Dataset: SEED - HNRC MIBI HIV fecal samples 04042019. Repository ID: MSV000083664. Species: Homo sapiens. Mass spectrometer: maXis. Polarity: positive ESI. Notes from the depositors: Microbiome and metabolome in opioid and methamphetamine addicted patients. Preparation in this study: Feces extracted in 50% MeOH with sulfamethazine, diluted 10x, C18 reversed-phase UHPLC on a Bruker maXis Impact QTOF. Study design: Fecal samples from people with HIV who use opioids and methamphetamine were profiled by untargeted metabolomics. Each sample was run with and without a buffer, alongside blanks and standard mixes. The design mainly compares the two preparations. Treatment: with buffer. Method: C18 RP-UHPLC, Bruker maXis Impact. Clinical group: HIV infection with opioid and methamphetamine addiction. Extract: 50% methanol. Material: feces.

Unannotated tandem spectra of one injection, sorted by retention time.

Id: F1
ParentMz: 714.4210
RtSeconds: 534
mz_values: [714.4210, 712.4443, 711.9406, 695.5948, 694.5880, 682.9440, 682.4392, 670.4316, 669.4297, 625.4042, 537.3463, 451.2412, 414.3092, 277.2214, 233.1958, 165.0952, 147.0850, 121.0687]
intensity_values: [1000, 10, 11, 13, 22, 13, 15, 15, 30, 19, 9, 11, 9, 22, 41, 12, 13, 16]

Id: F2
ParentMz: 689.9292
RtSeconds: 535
mz_values: [689.9283, 670.4355, 669.4313, 660.9285, 660.4231, 626.4091, 625.4039, 581.3806, 537.3497, 451.2404, 407.2120, 355.2715, 277.2230, 234.1990, 233.1959, 147.0848, 133.0894, 121.0681]
intensity_values: [215, 324, 982, 202, 370, 201, 656, 274, 255, 202, 231, 588, 692, 190, 1000, 260, 278, 270]

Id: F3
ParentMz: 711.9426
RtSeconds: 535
mz_values: [695.5875, 694.5930, 682.9407, 682.4386, 671.3924, 670.9020, 670.3925, 669.4285, 626.4091, 625.4052, 581.3780, 414.3091, 407.2132, 277.2216, 233.1962, 147.0851, 133.0890, 121.0683]
intensity_values: [382, 858, 267, 240, 258, 404, 1000, 759, 205, 345, 230, 265, 220, 792, 959, 323, 206, 329]

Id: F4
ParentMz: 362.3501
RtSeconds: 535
mz_values: [362.3496, 306.2849, 289.2578, 210.1924, 168.1435, 154.1270, 142.1257, 135.1218, 112.0814, 109.1046, 107.0885, 98.0629, 95.0893, 95.0520, 93.0739, 83.0892, 81.0730, 67.0587]
intensity_values: [1000, 30, 33, 18, 27, 32, 21, 26, 19, 42, 32, 17, 66, 20, 23, 27, 27, 26]

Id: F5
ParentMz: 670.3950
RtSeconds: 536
mz_values: [670.3947, 651.4186, 638.9169, 638.4122, 626.4112, 625.4059, 581.3771, 563.3684, 537.3513, 493.3247, 451.2395, 407.2127, 277.2224, 234.1996, 233.1954, 165.0950, 147.0847, 121.0685]
intensity_values: [1000, 8, 12, 16, 13, 39, 20, 8, 13, 11, 8, 10, 23, 8, 36, 9, 8, 14]

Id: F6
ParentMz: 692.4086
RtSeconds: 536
mz_values: [692.4080, 678.5949, 670.4337, 669.4318, 660.9306, 660.4264, 626.4065, 625.4020, 581.3760, 537.3510, 407.2146, 356.2726, 355.2707, 277.2232, 233.1954, 147.0837, 133.0893, 121.0687]
intensity_values: [1000, 21, 16, 44, 12, 16, 10, 25, 12, 10, 10, 14, 43, 31, 46, 11, 10, 18]

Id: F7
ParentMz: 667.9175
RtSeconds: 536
mz_values: [651.4190, 638.9152, 638.4132, 626.4091, 625.4058, 581.3783, 537.3506, 493.3239, 451.2379, 407.2132, 278.2271, 277.2231, 234.1994, 233.1959, 165.0952, 147.0845, 133.0897, 121.0690]
intensity_values: [188, 292, 310, 322, 875, 417, 341, 268, 252, 194, 188, 634, 292, 1000, 199, 236, 183, 344]

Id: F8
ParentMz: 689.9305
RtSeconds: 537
mz_values: [687.6097, 686.6034, 670.4337, 669.4313, 648.8853, 648.3833, 625.4081, 581.3851, 356.2738, 355.2717, 278.2277, 277.2223, 234.2004, 233.1964, 165.0945, 133.0903, 121.0682, 89.0619]
intensity_values: [201, 197, 197, 513, 199, 432, 405, 196, 281, 849, 186, 687, 170, 1000, 226, 319, 280, 207]

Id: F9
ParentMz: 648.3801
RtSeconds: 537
mz_values: [648.3802, 626.4073, 625.4019, 616.9014, 616.3981, 607.3944, 582.3797, 581.3779, 537.3496, 493.3255, 449.2960, 277.2217, 266.2906, 234.2000, 233.1956, 165.0945, 147.0851, 121.0683]
intensity_values: [1000, 15, 43, 12, 14, 9, 11, 25, 19, 13, 9, 17, 7, 7, 40, 8, 11, 13]

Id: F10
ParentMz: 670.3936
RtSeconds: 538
mz_values: [670.3936, 668.4114, 651.4218, 638.9131, 638.4129, 626.4081, 625.4032, 582.3796, 581.3767, 537.3480, 493.3229, 407.2124, 277.2215, 234.1991, 233.1950, 165.0952, 147.0845, 121.0680]
intensity_values: [1000, 7, 8, 11, 10, 12, 35, 8, 15, 14, 8, 9, 23, 8, 36, 10, 8, 11]

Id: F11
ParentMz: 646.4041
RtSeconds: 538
mz_values: [626.4076, 625.4039, 616.8989, 616.3979, 607.3958, 582.3829, 581.3766, 537.3516, 493.3224, 449.2962, 407.2112, 277.2226, 266.2900, 233.1959, 165.0960, 147.0852, 133.0899, 121.0690]
intensity_values: [326, 914, 192, 244, 169, 171, 487, 361, 294, 185, 157, 563, 186, 1000, 216, 277, 149, 287]

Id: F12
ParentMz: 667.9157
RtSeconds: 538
mz_values: [638.4117, 626.4027, 625.4037, 607.3893, 581.3764, 537.3519, 524.5150, 493.3236, 451.2385, 277.2221, 240.2747, 234.1998, 233.1948, 165.0956, 149.0990, 147.0845, 133.0897, 121.0681]
intensity_values: [448, 278, 919, 187, 461, 314, 250, 208, 206, 665, 272, 214, 1000, 282, 197, 318, 203, 348]

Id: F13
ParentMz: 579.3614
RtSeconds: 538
mz_values: [579.3608, 577.4573, 559.4882, 558.4722, 509.2415, 390.3531, 264.2754, 233.1923, 219.2100, 199.1017, 135.1166, 133.0907, 109.1058]
intensity_values: [1000, 25, 29, 41, 19, 32, 22, 29, 19, 20, 22, 32, 29]

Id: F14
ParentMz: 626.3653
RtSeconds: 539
mz_values: [626.3652, 624.0410, 623.0414, 607.3943, 594.8868, 594.3837, 582.3798, 581.3770, 563.3652, 537.3492, 493.3214, 449.2953, 407.2109, 277.2216, 233.1946, 165.0943, 147.0843, 121.0683]
intensity_values: [1000, 10, 41, 8, 10, 10, 11, 32, 8, 25, 20, 14, 8, 17, 34, 9, 9, 13]

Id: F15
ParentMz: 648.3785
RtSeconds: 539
mz_values: [648.3788, 626.4082, 625.4028, 616.9001, 616.3973, 581.3770, 538.3533, 537.3494, 493.3255, 407.2124, 277.2207, 271.1562, 266.2885, 233.1945, 165.0945, 149.0998, 133.0897, 121.0682]
intensity_values: [1000, 15, 44, 11, 11, 22, 7, 18, 15, 10, 25, 7, 14, 42, 11, 8, 7, 15]

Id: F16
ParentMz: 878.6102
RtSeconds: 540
mz_values: [878.6103, 858.6346, 857.6360, 298.2432, 255.2193, 254.2173]
intensity_values: [1000, 5, 5, 6, 10, 18]

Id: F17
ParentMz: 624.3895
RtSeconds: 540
mz_values: [622.0385, 581.3753, 558.0248, 540.0149, 537.3494, 493.3239, 477.9979, 476.0008, 455.9951, 393.9776, 277.2203, 233.1948]
intensity_values: [1000, 43, 37, 115, 30, 24, 44, 24, 22, 29, 24, 52]

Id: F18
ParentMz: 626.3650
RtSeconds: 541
mz_values: [626.3650, 624.0423, 623.0406, 607.3891, 594.8833, 594.3862, 582.3793, 581.3763, 541.0197, 538.3569, 537.3491, 493.3213, 475.3125, 449.2932, 277.2214, 233.1952, 147.0836, 121.0685]
intensity_values: [1000, 26, 94, 11, 10, 13, 11, 43, 8, 8, 28, 22, 8, 13, 18, 29, 15, 18]

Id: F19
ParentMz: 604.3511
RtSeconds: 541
mz_values: [604.3514, 582.3782, 581.3755, 572.8727, 572.3687, 563.3694, 538.3530, 537.3487, 519.3384, 494.3281, 493.3235, 475.3122, 449.2946, 277.2223, 234.1983, 233.1946, 147.0836, 121.0677]
intensity_values: [1000, 11, 38, 8, 9, 6, 9, 26, 6, 6, 22, 6, 17, 19, 7, 30, 10, 14]

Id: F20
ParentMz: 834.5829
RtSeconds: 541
mz_values: [834.5836, 255.2204, 254.2176]
intensity_values: [1000, 9, 11]

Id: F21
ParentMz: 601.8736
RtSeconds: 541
mz_values: [582.3787, 581.3753, 572.3691, 563.3618, 548.2904, 538.3565, 537.3497, 519.3404, 493.3234, 449.2968, 407.2118, 277.2216, 234.1987, 233.1947, 165.0956, 147.0837, 133.0899, 121.0681]
intensity_values: [294, 1000, 256, 151, 140, 187, 710, 195, 599, 432, 145, 590, 186, 781, 218, 233, 159, 373]

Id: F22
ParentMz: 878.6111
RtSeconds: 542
mz_values: [878.6104, 875.5888, 874.5790, 604.3418, 536.5175, 405.2743, 298.2423, 255.2229, 254.2179]
intensity_values: [1000, 9, 11, 6, 8, 6, 6, 8, 11]

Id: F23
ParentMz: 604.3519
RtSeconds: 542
mz_values: [604.3514, 582.3799, 581.3747, 572.8727, 563.3670, 538.3552, 537.3489, 519.3396, 494.3290, 493.3246, 449.2938, 407.2113, 363.1851, 277.2238, 233.1950, 147.0845, 133.0890, 121.0676]
intensity_values: [1000, 15, 51, 8, 11, 13, 42, 9, 11, 26, 21, 7, 7, 18, 36, 10, 7, 17]

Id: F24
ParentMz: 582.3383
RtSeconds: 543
mz_values: [582.3382, 563.3619, 550.3623, 538.3536, 537.3497, 519.3392, 494.3284, 493.3216, 475.3126, 469.2515, 450.2996, 449.2943, 277.2230, 234.1961, 233.1955, 165.0951, 147.0838, 121.0684]
intensity_values: [1000, 9, 9, 14, 40, 8, 11, 36, 7, 6, 8, 23, 14, 5, 29, 6, 8, 8]

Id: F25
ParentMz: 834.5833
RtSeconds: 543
mz_values: [834.5829, 255.2200, 254.2161]
intensity_values: [1000, 7, 11]

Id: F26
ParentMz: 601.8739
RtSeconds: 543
mz_values: [599.4720, 582.3766, 581.3776, 572.3727, 563.3630, 538.3562, 537.3444, 519.3381, 494.3184, 493.3241, 449.2942, 277.2219, 234.1978, 233.1952, 149.1000, 133.0909, 121.0678, 89.0624]
intensity_values: [186, 253, 922, 217, 189, 194, 605, 269, 156, 584, 328, 584, 208, 1000, 208, 228, 442, 181]

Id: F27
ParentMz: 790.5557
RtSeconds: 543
mz_values: [790.5559, 255.2201, 254.2171]
intensity_values: [1000, 7, 10]

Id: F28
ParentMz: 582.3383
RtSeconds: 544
mz_values: [582.3370, 563.3698, 550.8575, 550.3572, 538.3497, 537.3489, 519.3326, 494.3252, 493.3225, 450.2943, 449.2931, 431.2824, 277.2204, 234.1979, 233.1948, 164.9241, 147.0844, 121.0672]
intensity_values: [1000, 19, 9, 6, 15, 47, 14, 16, 55, 9, 30, 6, 11, 6, 40, 9, 9, 13]

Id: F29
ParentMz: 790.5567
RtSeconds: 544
mz_values: [790.5562, 339.2948, 255.2199, 254.2164]
intensity_values: [1000, 5, 6, 6]

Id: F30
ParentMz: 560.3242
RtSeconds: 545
mz_values: [560.3242, 557.4700, 538.3540, 537.3480, 519.3381, 494.3213, 493.3221, 475.3112, 450.3013, 449.2935, 425.2227, 277.2213, 233.1950, 228.1517, 149.0993, 147.0827, 133.0876, 121.0695]
intensity_values: [1000, 7, 16, 87, 18, 22, 55, 11, 9, 54, 7, 14, 40, 5, 7, 7, 6, 11]

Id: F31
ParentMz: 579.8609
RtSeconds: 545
mz_values: [564.3681, 563.3646, 559.4714, 538.3541, 537.3494, 526.2686, 519.3372, 494.3245, 493.3267, 475.3141, 450.2976, 449.2968, 277.2222, 234.1997, 233.1945, 164.9223, 147.0846, 121.0688]
intensity_values: [241, 422, 208, 273, 1000, 212, 219, 220, 876, 219, 229, 394, 370, 214, 673, 500, 297, 400]

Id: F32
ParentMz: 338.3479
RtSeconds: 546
mz_values: [338.3462, 321.3205, 149.1367, 139.1146, 135.1204, 125.0988, 121.1042, 114.0943, 111.0826, 109.1043, 107.0889, 100.0787, 97.1043, 97.0678, 95.0891, 83.0887, 81.0728, 69.0726]
intensity_values: [499, 354, 629, 369, 904, 472, 572, 693, 430, 370, 536, 503, 934, 392, 544, 1000, 428, 336]

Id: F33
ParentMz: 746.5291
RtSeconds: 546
mz_values: [746.5288]
intensity_values: [1000]

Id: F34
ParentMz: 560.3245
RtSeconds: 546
mz_values: [560.3238, 558.4755, 557.4224, 538.3473, 537.3491, 519.3377, 494.3272, 493.3209, 475.3146, 450.2963, 449.2954, 431.2855, 405.2694, 277.2212, 233.1949, 228.1519, 121.0683, 119.0889]
intensity_values: [1000, 8, 9, 21, 87, 14, 17, 53, 9, 8, 43, 11, 10, 25, 31, 9, 13, 8]

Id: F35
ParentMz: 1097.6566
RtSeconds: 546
mz_values: [1097.6576, 1095.6841, 1094.7087, 1093.7161, 625.4064, 607.3962, 537.3470, 449.2882, 277.2220, 233.1944]
intensity_values: [1000, 7, 13, 10, 6, 6, 7, 8, 19, 10]

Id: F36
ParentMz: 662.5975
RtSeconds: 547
mz_values: [662.5977, 660.5856, 522.4972, 381.3442, 380.3390, 321.2521]
intensity_values: [1000, 13, 7, 18, 58, 5]

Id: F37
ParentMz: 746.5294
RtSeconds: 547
mz_values: [746.5291, 493.3224]
intensity_values: [1000, 6]

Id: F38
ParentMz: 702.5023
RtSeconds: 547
mz_values: [702.5022]
intensity_values: [1000]

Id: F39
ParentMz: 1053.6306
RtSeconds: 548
mz_values: [1053.6307, 1050.6809, 1049.6768, 625.4032, 581.3881, 278.2253, 277.2203, 233.1942]
intensity_values: [1000, 13, 10, 6, 6, 6, 15, 7]

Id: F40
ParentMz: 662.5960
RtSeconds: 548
mz_values: [662.5970, 660.5856, 659.4862, 659.4419, 381.3451, 380.3382, 240.2722]
intensity_values: [1000, 7, 9, 7, 21, 85, 5]

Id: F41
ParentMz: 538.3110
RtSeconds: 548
mz_values: [538.3125, 536.4401, 535.3187, 495.3201, 494.3268, 493.3232, 450.3033, 449.2914, 283.2857, 282.2843, 233.1974, 165.0939, 83.0879]
intensity_values: [1000, 50, 40, 46, 87, 119, 38, 147, 44, 108, 85, 47, 35]

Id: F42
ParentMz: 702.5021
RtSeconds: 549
mz_values: [702.5020, 449.2963]
intensity_values: [1000, 8]

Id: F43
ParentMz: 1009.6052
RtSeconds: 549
mz_values: [1009.6027, 1006.6537, 1005.6558, 945.6374, 581.3762, 537.3441, 493.3247, 449.2939, 278.2242, 277.2215, 233.1942]
intensity_values: [1000, 10, 11, 7, 6, 7, 7, 6, 8, 13, 9]

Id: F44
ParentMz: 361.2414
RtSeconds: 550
mz_values: [361.2405, 359.2175, 184.8908]
intensity_values: [1000, 38, 47]

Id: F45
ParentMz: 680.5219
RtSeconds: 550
mz_values: [678.5931, 678.4194, 677.3863, 539.5340, 538.5285, 537.5185, 536.5119, 499.3542, 498.3534, 386.2164, 312.2899, 298.2437, 277.2232, 255.2184, 254.2150, 233.1943, 147.1190, 142.9418]
intensity_values: [844, 58, 56, 161, 576, 99, 176, 139, 402, 95, 61, 301, 70, 440, 1000, 53, 52, 163]

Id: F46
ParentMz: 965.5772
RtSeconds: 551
mz_values: [965.5779, 963.6201, 962.6122, 961.6083, 901.6123, 877.5278, 537.3496, 493.3224, 449.2967, 277.2225, 233.1962]
intensity_values: [1000, 6, 16, 12, 7, 5, 13, 11, 10, 11, 9]

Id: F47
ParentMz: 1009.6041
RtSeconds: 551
mz_values: [1009.6030, 1007.6246, 1006.6533, 1005.6520, 950.5634, 945.6516, 799.4262, 798.4177, 625.4000, 581.3677, 537.3507, 449.2934, 277.2205, 233.1949]
intensity_values: [1000, 8, 25, 13, 6, 10, 6, 25, 7, 6, 8, 7, 23, 6]

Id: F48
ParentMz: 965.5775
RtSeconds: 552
mz_values: [965.5779, 963.6096, 962.6104, 961.6073, 902.6247, 901.6096, 877.5246, 754.3923, 581.3726, 537.3456, 493.3256, 449.2939, 278.2242, 277.2228, 233.1944, 147.0843]
intensity_values: [1000, 13, 16, 11, 7, 5, 5, 14, 7, 13, 11, 16, 7, 13, 10, 7]

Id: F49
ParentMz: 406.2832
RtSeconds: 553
mz_values: [406.2827, 293.1451, 194.0307, 181.0243, 154.0339, 83.0868]
intensity_values: [1000, 18, 14, 19, 9, 8]

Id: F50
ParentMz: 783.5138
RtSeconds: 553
mz_values: [783.5142, 781.5325, 781.4470, 780.5293, 697.4408, 465.2977, 464.2921, 455.3055, 454.3034, 452.2846, 448.1418, 430.1318, 355.2711, 339.2955, 309.3148, 308.3101, 267.2926, 266.2876]
intensity_values: [1000, 168, 13, 213, 17, 21, 114, 17, 36, 12, 21, 19, 14, 49, 32, 19, 15, 23]

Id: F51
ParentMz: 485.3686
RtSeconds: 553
mz_values: [485.3691, 483.3535, 376.2158, 375.2163, 224.0428, 184.8937, 120.0848]
intensity_values: [1000, 100, 54, 154, 58, 61, 46]

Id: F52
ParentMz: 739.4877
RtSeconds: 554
mz_values: [739.4871, 737.5496, 736.5467, 414.3052, 339.2712, 215.1870, 164.9236]
intensity_values: [1000, 172, 350, 27, 11, 8, 14]

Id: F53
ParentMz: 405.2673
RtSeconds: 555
mz_values: [405.2670, 293.1457, 287.4247]
intensity_values: [1000, 30, 19]

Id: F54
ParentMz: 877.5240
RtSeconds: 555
mz_values: [877.5224, 874.5681, 814.5627, 813.5599, 790.4722, 789.4698, 493.3202, 450.3006, 449.2940, 405.2678, 277.2218, 233.1953]
intensity_values: [1000, 7, 7, 17, 7, 10, 15, 12, 34, 18, 12, 9]

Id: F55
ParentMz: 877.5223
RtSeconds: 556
mz_values: [877.5226, 874.5608, 815.5728, 814.5637, 813.5604, 790.4791, 789.4673, 493.3237, 450.2984, 449.2956, 405.2691, 277.2214, 233.1964]
intensity_values: [1000, 8, 7, 9, 14, 6, 8, 19, 9, 39, 23, 11, 11]

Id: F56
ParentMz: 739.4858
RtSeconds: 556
mz_values: [739.4859, 737.5417, 736.5427, 416.3155, 415.3101, 414.3062, 340.2760, 339.2746, 321.2620, 318.2086, 243.2149, 243.1775, 229.1630, 215.1837, 201.1671, 161.1362, 158.0855, 135.1183]
intensity_values: [1000, 161, 331, 42, 232, 712, 63, 218, 72, 56, 54, 44, 66, 87, 87, 42, 78, 44]

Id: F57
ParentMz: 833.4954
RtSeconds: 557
mz_values: [833.4959, 830.5417, 771.5453, 770.5356, 769.5337, 746.4485, 745.4395, 450.3004, 449.2952, 431.2841, 406.2734, 405.2674, 361.2397, 278.2258, 277.2219, 234.1991, 233.1953]
intensity_values: [1000, 6, 6, 11, 23, 9, 19, 14, 46, 8, 14, 58, 14, 5, 17, 7, 14]

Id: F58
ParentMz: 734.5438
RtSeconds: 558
mz_values: [732.5237, 493.3189, 415.3115, 414.3062, 340.2770, 339.2738, 332.2275, 321.2645, 308.3116, 304.1948, 266.2888, 229.1979, 229.1643, 215.1837, 211.1516, 201.1666, 161.1356, 158.0855]
intensity_values: [192, 71, 309, 1000, 87, 328, 46, 143, 49, 44, 51, 53, 62, 132, 56, 114, 60, 88]

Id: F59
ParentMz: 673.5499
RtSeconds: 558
mz_values: [671.4940, 671.4390, 670.4327, 537.5176, 536.5134, 358.2883, 357.2845, 356.2728, 355.2704, 339.2729, 337.2575, 263.2397, 261.1906, 221.1595, 163.1517, 161.1364, 149.1359, 147.1208]
intensity_values: [134, 109, 336, 67, 217, 240, 1000, 123, 272, 167, 91, 76, 78, 77, 69, 75, 71, 81]

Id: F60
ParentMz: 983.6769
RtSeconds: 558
mz_values: [983.6765, 981.7146, 981.5960, 980.7101, 980.5582, 979.6812, 626.3970, 601.4354, 581.3709, 537.3470, 228.2128, 227.2059]
intensity_values: [1000, 9, 8, 9, 7, 8, 11, 12, 12, 7, 15, 35]

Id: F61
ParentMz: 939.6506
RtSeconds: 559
mz_values: [939.6503, 936.7030, 935.6951, 228.2084, 227.2056]
intensity_values: [1000, 7, 10, 14, 33]

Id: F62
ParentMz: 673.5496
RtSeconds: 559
mz_values: [671.4339, 670.4294, 536.5155, 373.2797, 358.2872, 357.2846, 356.2715, 355.2686, 339.2739, 338.2604, 337.2583, 319.2458, 310.2651, 309.2627, 245.1589, 215.1847, 201.1657, 149.1364]
intensity_values: [56, 136, 60, 59, 84, 279, 333, 1000, 61, 100, 299, 59, 86, 358, 136, 67, 44, 51]

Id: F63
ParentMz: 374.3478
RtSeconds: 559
mz_values: [374.3479, 355.2713, 209.1309, 199.1562, 147.1211, 145.1059, 134.0999, 112.0780, 109.1028, 108.0824, 95.0896, 81.0733, 81.0367]
intensity_values: [1000, 57, 30, 48, 41, 59, 37, 112, 54, 58, 34, 30, 50]

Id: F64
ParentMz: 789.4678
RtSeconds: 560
mz_values: [789.4681, 787.5071, 786.5231, 727.5014, 726.5112, 725.5122, 702.4250, 701.4197, 450.3001, 449.2899, 406.2714, 405.2693, 387.2581, 362.2403, 361.2419, 278.2258, 277.2208, 233.1943]
intensity_values: [1000, 7, 14, 7, 7, 29, 8, 13, 6, 11, 28, 76, 9, 8, 43, 9, 13, 11]

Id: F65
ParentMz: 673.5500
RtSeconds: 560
mz_values: [670.4306, 373.2806, 358.2871, 357.2839, 356.2722, 355.2688, 338.2627, 337.2583, 319.2477, 310.2660, 309.2634, 265.2578, 245.1579, 227.1476, 215.1834, 149.1352, 147.1201, 145.1040]
intensity_values: [70, 69, 52, 202, 285, 1000, 103, 371, 72, 120, 450, 52, 172, 68, 86, 63, 50, 88]

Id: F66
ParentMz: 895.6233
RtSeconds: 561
mz_values: [895.6234, 892.6746, 891.6689, 228.2077, 227.2046]
intensity_values: [1000, 8, 8, 16, 31]

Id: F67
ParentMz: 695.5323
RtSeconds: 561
mz_values: [695.5319, 693.5175, 692.5172, 692.4658, 692.4175, 679.5852, 678.5953, 415.3105, 414.3095, 412.2929, 395.2598, 357.2811, 339.2786, 323.2597, 321.2457, 319.2406]
intensity_values: [1000, 29, 7, 7, 6, 7, 23, 7, 16, 6, 21, 5, 7, 8, 16, 7]

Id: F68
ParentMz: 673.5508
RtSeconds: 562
mz_values: [671.4351, 670.4309, 536.5122, 373.2782, 358.2888, 357.2841, 356.2729, 355.2689, 339.2758, 338.2615, 337.2571, 310.2656, 309.2628, 245.1581, 227.1479, 215.1827, 149.1350, 145.1065]
intensity_values: [84, 197, 77, 91, 75, 362, 281, 1000, 69, 103, 388, 124, 405, 134, 67, 92, 85, 71]

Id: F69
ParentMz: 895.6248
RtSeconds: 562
mz_values: [895.6238, 892.6699, 277.2212, 228.2079, 227.2061]
intensity_values: [1000, 9, 5, 17, 37]

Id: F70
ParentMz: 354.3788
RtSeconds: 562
mz_values: [354.3792, 285.3005, 284.2991, 185.1306, 184.8930, 161.1370, 159.1210, 147.1190, 145.1034, 121.1076, 91.0569, 88.0786]
intensity_values: [1000, 84, 337, 15, 17, 17, 20, 18, 19, 15, 14, 37]

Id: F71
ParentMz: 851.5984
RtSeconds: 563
mz_values: [851.5967, 848.6460, 228.2086, 227.2043]
intensity_values: [1000, 6, 16, 27]

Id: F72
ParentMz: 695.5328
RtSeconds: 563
mz_values: [695.5288, 693.5149, 693.3998, 692.5744, 692.5127, 692.4583, 679.5960, 678.5832, 395.2615, 361.2459, 339.2744, 324.2988, 323.2605, 321.2420, 319.2262, 306.2825, 255.2163, 161.1306]
intensity_values: [1000, 657, 20, 14, 18, 30, 17, 69, 36, 14, 15, 14, 46, 42, 29, 48, 22, 14]

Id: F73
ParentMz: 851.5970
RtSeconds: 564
mz_values: [851.5970, 848.6443, 228.2080, 227.2050]
intensity_values: [1000, 6, 19, 36]

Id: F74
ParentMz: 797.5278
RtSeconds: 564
mz_values: [797.5273, 795.5095, 520.3041, 519.3002, 513.2575, 451.2971, 450.2976, 449.2945, 335.2648, 227.2047]
intensity_values: [1000, 114, 71, 228, 29, 43, 257, 976, 25, 93]
